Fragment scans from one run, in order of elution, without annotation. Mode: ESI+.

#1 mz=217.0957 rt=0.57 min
MZ        Abund
-------------------
197.0112  100
198.1495  81
215.0158  81
160.9873  73
179.0022  73
200.0973  70
126.0493  62
103.0575  60
183.1066  54
191.0565  48
196.9915  48
198.0579  46
208.0579  44
108.0793  43
174.1108  43
105.0344  41
154.0861  40
195.0469  40
119.0867  38
141.0895  38
207.0129  38
147.9790  33
199.1409  33
201.0435  33
102.0459  32
105.8938  32
153.0936  32
173.1237  32
199.1014  29
150.1017  27

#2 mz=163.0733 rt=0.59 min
MZ        Abund
-------------------
163.0759  100
105.0336  52
151.0731  5
118.9803  5
117.0577  5
135.0463  5
145.0455  5
160.2036  5
139.0856  4
113.0240  4
139.9811  4
131.0512  4
77.0377   3
151.0150  3
136.0426  3
145.0841  3
120.9340  2

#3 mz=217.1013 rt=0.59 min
MZ        Abund
-------------------
217.1049  100
105.0330  12
209.0705  8
215.0237  6
213.9842  5
159.0482  5
195.0622  5
191.0581  5
115.0844  5
133.9459  5
158.0106  4
204.0565  4
77.0345   4
127.0391  4
137.0983  4
113.0181  4
207.0521  4
119.0634  4
161.0582  3
121.0669  3
130.0820  3
146.9956  3
160.9848  3
189.1010  3
130.0474  3
160.0480  3
175.1235  3
182.0732  3
185.0448  3
96.0414   2
112.9937  2
201.0757  2
172.1108  2
211.9442  2
157.9613  2
116.9988  2

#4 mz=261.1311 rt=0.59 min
MZ        Abund
-------------------
261.1292  100
86.0969   18
96.0462   12
252.0909  11
165.0554  11
217.0112  10
171.0447  10
243.1324  10
214.0788  9
137.0509  9
168.1016  9
222.0297  9
232.0976  9
196.0659  8
189.0039  8
242.0913  8
147.0433  7
146.9980  7
208.0645  7
226.0889  7
178.0528  7
251.0877  7
78.0468   6
102.0531  6
121.0567  6
178.0371  6
243.1687  6
158.0107  6
256.9574  6
122.0609  6
148.9313  6
170.9988  6
227.1900  6
242.0602  6
174.9704  6
226.1177  6

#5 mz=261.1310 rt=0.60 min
MZ        Abund
-------------------
261.1320  100
164.0572  9
91.0588   7
188.0975  7
181.1359  7
113.0638  7
208.9745  7
99.0458   6
132.1005  6
140.0688  6
244.0935  6
110.0699  6
237.0531  6
139.0551  5
198.0928  5
119.0520  5
145.0698  5
242.1488  5
148.0486  5
160.0739  5
204.0365  5
232.1013  5
157.0841  4
243.1386  4
202.0618  4
214.1583  4
237.0728  4
176.9040  4
166.0860  4
144.0475  3
183.0685  3

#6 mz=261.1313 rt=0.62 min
MZ        Abund
-------------------
261.1278  100
243.1408  14
151.0754  12
232.1038  11
82.0652   10
231.1446  9
215.0688  9
186.0938  8
123.0457  7
135.0434  7
213.1096  7
217.1254  6
190.0068  6
216.0188  6
243.1658  6
119.0484  6
123.0843  6
170.9968  6
175.1101  6
244.1303  6
237.0656  5
238.9292  5
242.1168  5
102.0549  5
171.0632  5
187.0881  5
242.0668  5
259.1165  5
194.0813  5
184.0581  4
202.1955  4
209.0690  4

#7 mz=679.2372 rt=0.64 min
MZ        Abund
-------------------
365.1361  100
337.1058  71
366.1382  14
338.1117  8
367.1433  7
339.1020  4
568.2183  4
338.3320  3
158.0866  3

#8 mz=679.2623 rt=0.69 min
MZ        Abund
-------------------
365.1375  100
337.1065  40
338.1119  10
366.1410  9
337.0612  4
367.1590  4

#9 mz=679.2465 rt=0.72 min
MZ        Abund
-------------------
365.1368  100
366.1381  30
337.1037  26
338.1061  6
367.1489  3

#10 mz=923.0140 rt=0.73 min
MZ        Abund
-------------------
923.0083  100
789.9879  60
677.9785  53
565.9639  24
245.9396  22
247.9340  18
791.0009  17
675.9764  14
453.9378  12
635.9683  9
679.0022  9
545.9604  8
657.9643  8
321.9331  8
250.9136  7
175.9904  7
320.9237  7
920.5629  6
695.9874  6
234.9644  6
236.9653  6
248.9144  6
433.9354  6
451.9503  6
433.9604  5
471.9555  5
339.9492  5
249.9335  5
411.9346  5
820.1840  5
232.9263  5
256.9680  5
319.9331  5
229.9240  5
431.9544  5
921.0197  5

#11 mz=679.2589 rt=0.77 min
MZ        Abund
-------------------
365.1359  100
337.1057  54
366.1410  12
338.1104  9
367.1433  7

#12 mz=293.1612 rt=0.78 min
MZ        Abund
-------------------
275.1516  100
293.1592  29
276.1583  21
257.1384  16
215.1174  13
233.1333  13
105.0343  9
276.1354  8
151.9945  7
106.0661  6
195.0292  5
234.1224  5
194.0423  5
252.9457  5
274.3172  5
120.9656  5
177.1287  5
258.1484  5
159.0906  5
180.1007  5
256.1161  5
257.0996  5
195.0699  4
113.0370  4
216.1147  4
202.0524  4
206.9690  4
258.0112  4
265.0308  4
269.0809  4
230.1209  4
253.1554  4
125.0525  4
287.1446  4
207.0716  3
239.1365  3

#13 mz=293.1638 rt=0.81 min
MZ        Abund
-------------------
275.1491  100
276.1526  46
293.1622  28
257.1411  27
215.1160  20
84.0797   16
127.0996  14
139.0355  13
127.0317  11
121.0637  9
107.0466  9
256.0763  9
216.0535  8
229.0997  8
234.0665  7
214.0835  7
120.0784  7
123.0433  7
171.0892  7
188.0753  7
105.0322  6
112.0766  6
166.0060  6
192.8870  6
197.0049  6
246.1192  6
182.1178  6
205.0376  6
258.1541  6
197.0694  6
109.0643  5
253.0025  5
271.0257  5
132.0831  5
193.1620  5
257.0286  5

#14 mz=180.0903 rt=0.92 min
MZ        Abund
-------------------
171.0864  100
180.0913  60
157.0517  13
165.0122  10
130.9833  9
105.0302  9
156.0543  9
135.0905  8
124.0537  8
81.0694   7
173.0516  6
98.9868   6
143.1056  6
165.0569  6
170.9586  6
118.0480  5
158.9711  5
149.0420  5
168.0705  5
157.9493  5
175.0230  5

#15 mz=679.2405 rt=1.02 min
MZ        Abund
-------------------
365.1358  100
337.1044  69
338.1064  17
366.1378  13
339.1160  5
516.1072  4
181.0844  4
434.1379  4
106.0353  4
367.1326  3

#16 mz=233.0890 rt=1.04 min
MZ        Abund
-------------------
105.0351  100
218.0744  100
209.0754  87
215.0248  82
200.0749  54
190.1475  51
145.0270  50
216.0634  47
229.9136  47
163.0735  46
97.0660   44
172.1469  40
186.1024  37
187.9178  37
190.0813  37
217.0723  37
221.1471  37
197.0106  35
213.0757  35
179.0041  32
200.0388  29
119.0838  28
133.0034  28

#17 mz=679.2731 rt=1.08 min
MZ        Abund
-------------------
365.1353  100
337.1028  41
338.1093  17
366.1388  17
365.0974  9
366.1104  4
149.0522  4
364.9445  3

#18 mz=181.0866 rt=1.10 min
MZ        Abund
-------------------
181.0833  100
159.9685  16
95.9729   15
163.0259  14
141.9574  13
119.0488  10
166.0416  10
137.1077  9
138.9849  9
149.0249  9
164.0012  9
113.0716  9
95.0887   8
158.1674  8
115.9827  8
167.0360  8
177.9800  8
137.0633  7
174.9884  7
145.9596  7
164.0761  7
178.9896  7
84.0519   7
97.9639   7
131.9707  6
121.0618  5
139.9591  5
113.9625  5

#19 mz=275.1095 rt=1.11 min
MZ        Abund
-------------------
275.1124  100
229.1654  18
177.0569  16
183.0904  11
229.0676  11
248.0340  11
201.1001  10
115.0669  9
183.9099  8
162.0462  7
167.0385  7
273.1674  7
258.1082  6
239.0893  6
257.0338  6
230.0429  6
111.0810  5
166.0271  5

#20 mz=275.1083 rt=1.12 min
MZ        Abund
-------------------
275.1103  100
179.0623  6
265.0572  5
131.0286  5
195.0611  5
273.2162  5
105.0328  5
160.9862  5
198.9506  5
218.1879  5
112.0827  4
268.8844  4
177.0901  4
245.0907  4
240.1496  3
135.0249  3
149.0232  3
226.9699  3
235.0469  3
257.0203  3
211.1049  3

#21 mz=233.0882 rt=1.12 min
MZ        Abund
-------------------
179.0016  100
215.0205  94
105.0307  53
166.0383  46
215.0971  46
177.1407  40
199.0462  40
168.0887  38
102.0533  37
218.0724  37
208.0600  35
101.0585  34
172.0232  32
176.0975  32
165.0744  31
197.1357  31
180.9114  29
204.0574  29
121.0622  26
229.0620  26
134.9396  24

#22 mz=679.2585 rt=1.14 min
MZ        Abund
-------------------
365.1344  100
337.1057  62
366.1392  30
338.1134  15
365.0880  6
365.0291  5
342.1058  3

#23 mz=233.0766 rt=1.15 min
MZ        Abund
-------------------
233.0777  100
105.0334  17
99.0376   8
187.1297  7
218.0744  7
141.0668  6
197.0676  6
201.0041  5
209.0618  5
99.9784   5
183.0452  5
194.9822  5
197.0096  5
158.0825  5
160.9917  5
81.0705   5
178.0493  5
118.0602  4
206.0046  4

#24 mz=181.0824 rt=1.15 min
MZ        Abund
-------------------
181.0862  100
159.9716  21
97.9694   11
159.1176  9
176.9805  7
86.0587   7
109.1020  7
139.9643  7
159.8678  7
163.9375  6
124.0473  5
161.0640  5
158.9500  5
89.0581   4
84.9584   4
137.0960  4

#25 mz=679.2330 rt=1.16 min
MZ        Abund
-------------------
365.1370  100
337.1064  53
366.1390  20
338.1086  15

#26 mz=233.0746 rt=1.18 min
MZ        Abund
-------------------
233.0775  100
209.0680  11
105.0332  5
218.0692  5
106.0283  4
82.0731   4
210.0672  3
200.0584  3
129.0750  3
221.0572  3
99.0786   3
114.0508  3
131.0834  3
123.0531  3
179.1392  3
227.1154  3
188.0696  2
109.0548  2
145.0154  2
160.9877  2
151.0703  2
204.0554  2
197.1127  2
215.0202  2
176.1042  2
207.9758  2

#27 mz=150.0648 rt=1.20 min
MZ        Abund
-------------------
105.0357  100
150.0639  70
128.0215  18
106.0364  15
132.0031  11
147.0716  10
118.0425  9
97.9918   8
99.0817   8
95.0455   8

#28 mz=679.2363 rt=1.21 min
MZ        Abund
-------------------
365.1369  100
337.1046  56
366.1403  17
338.1104  11
367.1481  4
337.0443  4

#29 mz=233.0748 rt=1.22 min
MZ        Abund
-------------------
105.0336  100
178.9967  52
189.0944  37
213.0769  37
159.0666  36
116.0002  33
170.0550  31
148.9529  30
188.0701  30
216.1536  29
207.0475  28
130.0609  27
125.1005  24
195.1162  23
121.0282  21
186.0896  19

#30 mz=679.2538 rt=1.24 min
MZ        Abund
-------------------
365.1342  100
337.1057  77
366.1456  16
338.1114  13
337.0591  7
367.1451  5
339.1071  4
414.0453  3
214.0862  3

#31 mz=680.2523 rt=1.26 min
MZ        Abund
-------------------
365.1359  100
337.1057  47
366.1419  30
338.1066  10
367.1430  5

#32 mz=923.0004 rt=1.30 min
MZ        Abund
-------------------
789.9891  100
677.9736  62
565.9611  27
250.9109  22
678.9777  20
453.9465  18
247.9326  16
657.9754  15
321.9324  15
790.9874  14
319.9286  12
675.9752  11
248.9154  11
342.9179  11
299.9259  11
431.9500  11
229.9208  10
563.9606  9
339.9384  9
545.9500  9
433.9486  8
230.9269  7
655.9638  7
259.9334  7
679.9654  7
227.9275  5
789.6319  5
185.9556  5
245.9289  5
228.9067  5
564.9627  5
210.9130  5
419.1399  5
452.9845  5
249.9258  5
268.9381  5

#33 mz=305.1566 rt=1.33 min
MZ        Abund
-------------------
305.1553  100
113.0565  20
275.1525  15
264.1123  13
176.1175  12
100.9601  11
123.0839  11
168.0524  10
197.0153  9
184.0428  9
174.0604  8
270.9315  8
89.0144   8
202.0398  8
241.0358  8
275.0818  8
141.0562  8
237.0979  8
130.1232  7
182.9733  7
189.0903  7
285.0333  7
213.1490  7
283.0163  7
290.8653  6
145.0758  5

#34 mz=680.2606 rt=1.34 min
MZ        Abund
-------------------
365.1368  100
337.1024  51
366.1404  16
338.1119  14
367.1401  5
366.1044  4

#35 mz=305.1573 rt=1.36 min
MZ        Abund
-------------------
305.1579  100
156.0548  9
174.0793  8
228.9185  7
221.0816  7
261.0923  7
215.0217  6
163.0275  6
137.0725  5
290.1214  5
289.1517  5
114.0618  5
130.9795  5
203.0930  5
220.9405  5
160.0768  5
285.0690  5
218.0921  5
239.0622  5
258.1452  5
267.0593  5
284.0762  5
285.0996  4
127.0986  4
267.9499  4
238.1698  4
257.1359  4
167.0952  4
239.1131  4
275.0848  4
88.0759   3
285.0254  3

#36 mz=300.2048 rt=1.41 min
MZ        Abund
-------------------
283.1732  100
89.0588   34
177.1153  24
169.0081  18
133.0880  17
284.1802  13
229.8097  12
111.0558  12
208.0867  12
235.0134  11
168.0646  11
287.9411  11
138.0907  10
146.0362  10
253.1323  10
285.2102  9
253.1549  8
271.0564  8
207.1624  7
166.1286  7
229.0746  7
243.0627  7
285.1870  7
289.0585  7
173.0669  6
230.0470  6
254.0449  6
283.0735  6
285.9907  6
253.0936  6

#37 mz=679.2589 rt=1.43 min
MZ        Abund
-------------------
365.1368  100
337.1053  62
366.1363  19
338.1166  15
367.1408  4

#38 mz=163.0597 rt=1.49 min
MZ        Abund
-------------------
105.0322  100
153.0304  14
139.0547  13
127.0348  11
148.0344  10
113.9558  8
118.9423  8
106.0639  7
158.0494  7
84.9609   6
113.1233  6

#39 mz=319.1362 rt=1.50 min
MZ        Abund
-------------------
319.1367  100
317.2168  15
300.1486  13
102.0984  11
149.0559  10
181.1347  10
100.0857  10
105.0438  9
164.0792  9
150.0590  8
154.0817  8
243.0900  8
185.0581  8
301.0423  8
302.1387  8
127.0535  7
144.1543  7
261.1309  7
277.0959  7
118.0618  7
110.0903  6
184.0986  6
129.0546  5
142.1528  5
147.0687  5
201.1201  5
258.1375  5
267.0737  5
303.0947  5
202.1877  5
231.0809  5
254.1029  5
273.1197  5
300.1027  5
172.1113  5
272.1298  5

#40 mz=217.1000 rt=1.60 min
MZ        Abund
-------------------
144.0803  100
217.0986  86
105.0337  48
215.0247  23
197.0116  21
160.9897  16
195.0512  16
145.0833  12
183.1012  11
130.0689  8
204.0559  8
139.0462  8
178.9850  7
184.1029  6
194.8311  6
195.9222  6
150.9822  6
207.0636  6
173.0796  6
215.1137  6
83.9301   5
150.0560  5
126.9722  5
150.0157  5
171.0715  5
181.0448  5
135.9228  5
174.9583  5
152.1080  4
200.1239  4
153.0494  4

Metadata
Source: Homo sapiens
MS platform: maXis
Material: feces
Project: Danone fermentation study
MassIVE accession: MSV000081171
